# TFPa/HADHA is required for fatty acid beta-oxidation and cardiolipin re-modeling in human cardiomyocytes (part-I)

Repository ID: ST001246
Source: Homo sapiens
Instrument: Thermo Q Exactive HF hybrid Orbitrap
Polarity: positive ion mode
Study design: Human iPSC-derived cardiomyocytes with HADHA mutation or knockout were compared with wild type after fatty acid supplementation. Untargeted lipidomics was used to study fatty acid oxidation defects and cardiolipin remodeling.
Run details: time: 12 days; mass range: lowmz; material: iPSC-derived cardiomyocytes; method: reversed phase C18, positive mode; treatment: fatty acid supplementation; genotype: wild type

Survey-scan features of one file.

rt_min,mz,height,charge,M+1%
4.49,189.135,2.3e5,-,-
4.49,829.053,2.3e5,-,-
4.49,201.890,2.3e5,-,-
4.49,576.505,1.9e5,-,-
4.49,189.140,1.9e5,-,-
4.50,389.305,3.6e5,-,-
4.50,884.534,2.0e5,-,-
4.50,405.372,1.8e5,-,-
4.51,769.499,2.1e5,-,-
4.51,832.585,9.5e5,1,57
4.51,313.274,9.3e5,1,23
4.51,842.590,7.4e5,1,54
4.51,766.560,6.8e5,1,56
4.51,749.533,6.3e5,1,45
4.51,771.515,6.0e5,1,43
4.51,847.547,4.0e5,1,64
4.51,764.544,3.3e5,1,51
4.51,825.564,2.7e5,1,55
4.52,1046.660,1.0e6,1,54
4.52,793.496,2.1e5,1,55
4.53,228.105,3.4e5,-,-
4.53,283.274,2.1e5,-,-
4.54,380.279,1.4e6,1,23
4.54,1024.678,5.9e5,1,64
4.54,445.367,4.1e5,1,33
4.54,323.196,2.7e5,-,-
4.54,214.109,1.8e5,-,-
4.54,385.346,1.8e5,-,-
4.55,1181.752,7.6e5,-,-
4.55,627.535,6.5e5,1,58
4.55,909.546,4.2e5,1,48
4.55,1183.758,2.4e5,-,-
4.55,690.544,2.3e5,-,-
4.55,821.528,2.2e5,-,-
4.55,810.600,2.1e5,1,52
4.55,430.376,1.9e5,-,-
4.55,845.554,1.8e5,1,65
4.55,279.177,1.8e5,-,-
4.55,850.251,5.9e5,-,-
4.55,573.535,5.6e5,1,50
